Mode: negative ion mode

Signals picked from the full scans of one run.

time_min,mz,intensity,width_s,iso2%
0.87,300.051,6.3e1,5,-
0.88,565.049,2.4e3,5,-
0.88,535.041,3.3e2,6,-
0.90,135.029,2.9e2,4,-
0.90,549.057,2.2e2,6,-
0.95,437.055,2.8e3,7,-
0.95,1042.252,1.8e3,3,-
0.95,341.110,9.2e2,5,-
0.95,1044.255,5.9e2,3,-
0.95,859.085,5.7e2,4,43
0.95,437.378,3.6e2,5,-
0.95,1080.238,3.0e2,3,32
0.95,437.817,1.6e2,6,-
0.95,436.803,1.2e2,4,-
0.95,900.048,7.1e1,7,-
0.95,604.031,4.1e1,9,-
0.97,438.045,2.5e3,8,-
0.97,873.096,2.0e3,5,34
0.97,372.046,4.0e2,6,-
0.97,897.044,2.5e2,7,-
0.97,516.007,2.3e2,6,-
0.97,438.391,2.0e2,8,-
0.97,976.195,1.4e2,5,51
0.97,1312.154,1.0e2,7,-
0.97,1010.140,9.6e1,4,-
0.97,1019.179,8.9e1,4,-
0.97,1334.106,7.7e1,7,-
0.97,605.024,4.6e1,9,-
0.99,436.550,1.9e3,6,-
0.99,436.689,1.6e3,6,-
0.99,911.053,1.2e3,7,46
0.99,133.012,5.1e2,14,-
0.99,115.003,3.2e2,13,-
0.99,1366.078,1.6e2,6,-
0.99,1350.115,1.5e2,6,-
0.99,1386.069,1.2e2,5,-
0.99,1388.072,9.7e1,6,-
0.99,614.989,4.3e1,14,-
1.00,1063.043,1.6e2,8,76
1.00,571.973,1.4e2,6,26
1.00,1026.988,9.1e1,6,-
1.00,1369.072,8.7e1,7,-
1.00,622.980,8.1e1,11,-
1.00,968.083,5.9e1,5,-
1.00,1046.998,4.9e1,4,-
1.00,1030.034,4.0e1,5,-
1.00,557.938,3.5e1,10,-
1.00,931.019,2.9e1,6,-
1.02,563.931,6.4e1,7,-
1.02,628.999,5.5e1,6,-
1.02,560.940,4.2e1,5,-
1.02,831.071,4.1e1,4,-
1.02,723.964,3.7e1,7,-
1.02,348.940,3.0e1,9,-
1.04,608.025,2.2e2,11,-
1.04,697.939,5.0e1,8,-
1.04,735.911,3.3e1,7,-
1.04,734.914,2.6e1,6,-
1.05,797.968,4.8e1,8,-
1.05,629.977,4.4e1,10,-
1.05,618.985,4.0e1,7,-
1.07,799.960,4.5e1,9,-
1.07,393.924,3.9e1,8,-
1.09,625.987,2.4e2,13,62
1.09,214.906,1.0e2,12,-
1.09,213.906,9.3e1,12,-
1.09,210.905,8.0e1,11,-
1.09,218.908,6.1e1,12,-
1.09,248.943,3.3e1,20,-
1.09,390.919,3.2e1,8,-
1.11,216.906,1.4e2,11,-
1.11,322.957,1.1e2,6,-
1.11,394.917,7.7e1,11,-
1.11,215.906,7.1e1,12,-
1.11,392.918,5.9e1,11,-
1.11,257.897,4.7e1,10,-
1.11,302.951,4.5e1,11,-
1.11,436.276,3.2e1,7,-
1.11,360.912,3.0e1,9,-
1.12,324.954,4.4e1,9,-
1.12,134.021,3.8e1,6,-
1.12,320.957,3.1e1,8,-
1.12,315.958,2.7e1,5,-
1.14,400.790,3.5e1,13,-
1.14,403.793,2.5e1,7,-
1.19,112.988,2.9e1,19,-
1.24,565.044,4.7e1,7,-
1.28,424.031,1.4e3,3,-
1.28,423.038,1.3e3,3,-
1.28,358.032,1.5e2,5,-
1.28,859.079,1.3e2,4,-
1.28,897.036,9.4e1,4,-
1.29,1042.253,8.5e2,3,31
1.29,605.198,7.6e2,4,-
1.29,443.144,2.7e2,3,-
1.29,929.300,2.2e2,3,-
1.29,703.166,1.5e2,3,-
1.29,912.279,8.8e1,3,-
1.29,915.016,4.4e1,12,-
1.31,927.290,3.6e2,3,-
1.33,272.089,6.4e1,10,-
1.33,563.921,6.2e1,15,-
1.34,799.051,9.1e1,8,-
1.34,436.689,8.6e1,7,-
1.34,929.005,5.8e1,9,-
1.34,491.969,5.3e1,8,-
1.34,562.926,4.3e1,8,-
1.34,537.973,3.2e1,6,-
1.36,436.031,3.3e3,6,-
1.36,436.558,3.4e2,8,-
1.36,160.894,5.4e1,19,-
1.38,1251.405,1.3e2,7,-
1.39,683.993,2.2e2,13,-
1.41,306.078,3.1e2,9,-
1.41,801.053,8.5e1,7,-
1.41,129.020,4.2e1,10,-
1.41,458.795,2.8e1,4,-
1.43,191.020,3.9e2,9,-
1.43,111.009,2.4e2,9,-
1.43,625.988,1.2e2,5,-
1.43,317.900,8.5e1,14,-
1.43,159.895,6.3e1,18,-
1.43,868.999,4.3e1,7,-
1.43,161.895,3.9e1,24,-
1.43,796.040,3.2e1,6,-
1.45,1180.192,4.4e3,4,47
1.45,438.042,2.8e3,8,-
1.45,318.903,3.2e2,9,42
1.45,1354.205,2.4e2,5,-
1.45,316.902,2.4e2,9,-
1.45,1185.183,2.3e2,6,-
1.45,315.904,2.1e2,8,-
1.45,312.903,1.8e2,9,-
1.45,317.904,1.5e2,8,-
1.45,540.067,8.9e1,6,-
1.45,406.953,8.8e1,11,-
1.45,508.936,7.2e1,6,-
1.45,504.935,6.6e1,6,-
1.45,156.896,5.8e1,31,-
1.45,297.893,3.1e1,8,-
1.46,875.101,3.0e3,4,-
1.46,437.378,1.3e3,3,-
1.46,1311.154,8.1e2,3,-
1.46,877.099,5.7e2,3,-
1.46,518.008,5.2e2,3,-
1.46,676.000,4.3e2,4,-
1.46,755.954,4.1e2,5,47
1.46,437.812,4.0e2,4,-
1.46,674.000,3.3e2,4,-
1.46,753.955,3.2e2,5,-
1.46,672.999,2.8e2,4,-
1.46,752.955,2.7e2,4,-
1.46,438.817,2.5e2,6,-
1.46,670.002,2.4e2,4,-
1.46,438.557,2.2e2,6,-
1.46,749.959,2.1e2,6,-
1.46,751.955,1.6e2,5,-
1.46,439.245,1.6e2,6,-
1.46,1120.030,1.5e2,7,-
1.46,998.989,1.1e2,7,-
1.46,1675.160,3.7e1,9,-
1.48,873.096,9.6e3,5,-
1.48,436.365,2.3e3,4,-
1.48,372.043,1.0e3,6,14
1.48,1366.076,9.9e2,8,83
1.48,680.988,2.8e2,9,-
1.48,1805.133,2.6e2,4,-
1.48,1200.283,1.8e2,5,56
1.48,926.014,1.7e2,9,-
1.48,1802.143,1.6e2,4,-
1.48,1119.047,1.5e2,4,-
1.48,918.156,1.2e2,4,-
1.48,439.828,1.1e2,5,-
1.48,290.987,1.0e2,8,-
1.48,314.903,9.1e1,12,-
1.48,404.950,9.1e1,9,-
1.48,1348.116,8.3e1,5,-
1.48,994.978,7.3e1,4,-
1.48,764.045,6.7e1,6,-
1.48,920.153,4.8e1,8,-
1.48,440.550,2.6e1,8,-
1.50,437.053,2.9e3,7,-
1.50,439.053,6.7e2,7,-
1.50,911.053,4.2e2,6,49
1.50,1121.051,4.1e2,7,48
1.50,1468.399,2.3e2,5,-
1.50,929.020,1.6e2,5,-
1.50,563.930,1.5e2,6,-
1.50,441.068,1.2e2,5,-
1.50,561.928,1.2e2,8,-
1.50,438.247,9.2e1,8,-
1.50,895.086,8.4e1,5,-
1.50,557.925,7.4e1,9,-
1.50,562.931,7.3e1,5,-
1.50,559.927,5.4e1,9,-
1.50,452.043,3.3e1,14,-
1.51,685.990,1.5e2,12,-
1.51,931.012,1.3e2,5,-
1.51,1031.342,1.1e2,4,-
1.51,560.925,7.5e1,9,-
1.51,684.995,5.2e1,8,-
1.51,160.891,5.2e1,8,-
1.53,763.220,2.0e2,5,24
1.56,607.974,1.2e2,5,-
1.56,128.035,5.9e1,7,-
1.58,631.180,1.1e2,7,-
1.58,609.971,4.9e1,8,-
1.60,161.897,3.6e1,7,-
1.60,246.943,3.5e1,8,-
1.62,115.004,2.1e2,7,-
1.62,286.935,1.2e2,8,-
1.62,260.898,8.6e1,8,-
1.62,445.943,7.0e1,6,-
1.62,257.895,5.3e1,7,-
1.62,254.897,4.8e1,7,-
1.62,256.896,3.3e1,7,-
1.63,402.949,3.5e2,7,47
1.63,515.952,2.1e2,6,-
1.63,286.939,1.1e2,5,-
1.63,692.885,5.7e1,7,-
1.63,406.946,5.4e1,5,-
1.63,242.945,4.8e1,7,-
1.63,172.916,2.7e1,8,-
1.65,248.942,3.5e1,19,-
1.65,259.898,3.4e1,8,-
1.72,161.894,4.6e1,16,-
1.72,246.940,3.0e1,7,-
1.79,1031.343,2.9e2,4,-
1.79,598.097,1.0e2,7,-
1.80,436.042,1.0e3,5,21
1.80,633.183,3.9e1,6,-
1.80,250.947,2.8e1,24,-
1.80,191.019,2.7e1,6,-
1.82,1457.472,2.7e1,5,-
1.82,246.942,2.6e1,10,-
1.84,763.218,1.9e3,4,24
1.84,889.083,4.9e1,9,-
1.84,1177.357,3.0e1,6,-
1.85,611.150,5.6e2,5,-
1.85,631.174,3.0e2,5,-
1.85,117.018,2.8e2,5,-
1.85,290.967,1.8e2,4,-
1.85,287.958,1.1e2,4,-
1.85,292.964,8.7e1,4,-
1.85,669.061,6.7e1,7,-
1.85,156.894,4.6e1,11,-
1.85,158.894,4.6e1,66,-
1.87,667.063,9.0e1,5,-
1.89,513.148,2.9e2,7,-
1.92,515.166,2.0e2,5,-
1.94,645.191,8.4e2,5,-
1.94,598.103,8.7e1,3,-
1.94,819.137,5.5e1,5,-
1.94,775.068,3.8e1,6,-
1.96,386.063,1.6e2,5,-
1.96,1096.260,1.5e2,4,-
1.96,577.947,1.2e2,7,-
1.96,624.005,4.4e1,5,-
1.97,451.066,1.6e3,5,-
1.97,452.057,1.6e3,5,12
1.97,1098.277,3.0e2,3,-
1.97,901.124,2.3e2,4,-
1.97,551.986,1.6e2,4,-
1.97,505.982,1.5e2,4,-
1.97,553.985,7.5e1,7,-
1.97,548.980,5.4e1,6,-
1.99,647.205,4.1e2,5,-
1.99,1007.290,7.9e1,7,-
1.99,573.931,2.8e1,7,-
1.99,507.983,2.8e1,8,-
2.02,568.085,5.1e2,6,-
2.02,685.188,3.1e2,6,-
2.06,645.192,9.2e2,4,-
2.11,778.236,4.5e1,9,-
2.13,341.095,8.3e1,6,-
2.14,779.253,7.9e1,4,-
2.19,159.893,5.6e1,33,-
2.21,159.895,6.4e1,11,-
2.24,777.242,1.1e2,8,-
2.26,325.109,7.9e1,4,-
2.28,536.112,1.4e2,3,-
2.30,284.127,1.1e2,5,-
2.30,248.939,3.0e1,35,-
2.36,224.059,8.1e1,3,-
2.36,567.995,4.2e1,3,-
2.38,250.946,3.3e1,84,-
2.40,159.895,6.2e1,31,-
2.50,686.146,8.2e1,5,-
2.52,164.897,4.8e1,129,-
2.53,580.964,3.4e1,7,-
2.55,479.043,2.1e3,4,-
2.55,477.030,1.8e3,5,-
2.55,464.054,1.2e3,4,-
2.55,480.053,5.6e2,4,-
2.55,406.033,5.1e2,5,-
2.55,462.040,4.4e2,4,-
2.55,481.045,4.0e2,4,-
2.55,461.036,2.6e2,4,-
2.55,466.058,2.1e2,7,-
2.55,511.037,1.5e2,7,-
2.55,495.039,1.1e2,5,-
2.55,846.144,8.8e1,5,-
2.55,536.963,3.9e1,7,-
2.64,374.061,1.3e2,3,-
2.64,146.901,2.9e1,49,-
2.67,156.896,5.3e1,98,-
2.70,1050.304,2.9e1,4,-
2.75,162.894,1.0e2,132,-
2.77,158.894,3.8e1,31,-
2.81,161.895,3.8e1,26,-
2.81,555.168,3.5e1,7,-
2.82,479.090,2.8e3,4,-
2.82,605.974,2.2e2,4,-
2.82,582.017,1.6e2,3,-
2.82,683.940,5.7e1,4,-
2.94,248.938,4.7e1,13,-
2.96,728.160,1.5e2,7,-
3.03,159.896,6.1e1,7,-
3.08,475.971,2.2e2,3,-
3.08,547.932,1.8e2,3,-
3.08,545.930,1.3e2,3,-
3.08,541.938,9.2e1,3,-
3.09,436.046,4.2e2,5,21
3.09,423.733,2.8e1,6,-
3.11,323.135,6.0e2,5,-
3.11,451.019,7.7e1,4,-
3.11,341.092,6.4e1,5,-
3.13,654.157,9.1e1,3,-
3.18,784.156,5.0e1,8,-
3.26,158.893,3.7e1,27,-
3.30,861.255,8.7e1,3,-
3.30,654.165,5.4e1,8,-
3.32,594.036,3.2e2,7,-
3.33,494.108,2.2e4,6,-
3.33,985.228,6.0e3,3,-
3.33,492.452,2.9e3,3,-
3.33,987.228,2.5e3,3,-
3.33,428.109,6.0e2,3,-
3.33,619.997,4.0e2,6,-
3.33,494.618,3.4e2,4,-
3.33,495.686,1.1e2,6,-
3.33,495.240,9.9e1,4,-
3.33,497.035,8.9e1,4,-
3.35,492.104,9.9e4,5,-
3.35,940.172,7.1e3,4,-
3.35,572.070,2.1e3,3,-
3.35,895.127,9.6e2,3,-
3.35,815.168,8.5e2,3,-
3.35,450.062,6.7e2,4,-
3.35,1489.213,6.2e2,4,-
3.35,388.078,6.0e2,10,-
3.35,1094.071,7.3e1,4,-
3.35,717.965,3.9e1,4,-
3.37,448.062,2.9e3,6,-
3.37,996.096,2.9e2,4,-
3.37,998.095,2.4e2,4,-
3.37,463.056,1.9e2,4,-
3.37,572.943,1.6e2,3,-
3.37,576.956,1.1e2,4,-
3.37,570.945,8.4e1,4,-
3.37,480.055,7.1e1,7,-
3.37,477.037,5.2e1,4,-
3.38,548.995,1.2e2,4,-
3.38,550.015,6.2e1,5,-
3.40,161.896,3.9e1,32,-
3.43,159.895,5.8e1,72,-
3.45,248.941,3.0e1,8,-
3.47,158.893,3.4e1,6,-
3.52,755.883,3.1e2,5,-
3.52,191.035,1.7e2,3,-
3.52,847.098,2.8e1,8,-
3.54,755.209,2.0e4,4,-
3.54,757.219,1.7e3,4,-
3.54,857.138,6.5e2,4,-
3.54,811.131,3.6e2,4,-
3.54,859.138,3.4e2,4,-
3.54,881.093,3.2e2,3,-
3.54,854.139,3.2e2,3,-
3.54,753.188,2.2e2,4,-
3.54,884.095,1.5e2,4,-
3.54,873.146,9.0e1,6,-
3.54,769.190,8.8e1,3,-
3.54,1028.004,2.6e1,8,-
3.55,901.274,3.2e1,9,-
3.55,898.117,2.5e1,9,-
3.57,609.150,1.7e3,4,-
3.57,325.096,4.3e2,3,-
3.60,156.895,5.1e1,32,-
3.62,146.900,3.1e1,42,-
3.62,250.948,2.6e1,6,-
3.64,639.161,1.9e2,3,-
3.64,164.896,4.3e1,45,-
3.66,508.102,5.8e2,3,-
3.67,158.895,3.4e1,14,-
3.71,1134.315,1.5e2,4,-
3.72,739.212,7.2e4,4,6
3.72,1480.439,2.2e4,4,6
3.72,841.146,1.0e3,6,56
3.72,885.115,7.9e2,4,-
3.72,883.113,6.2e2,4,-
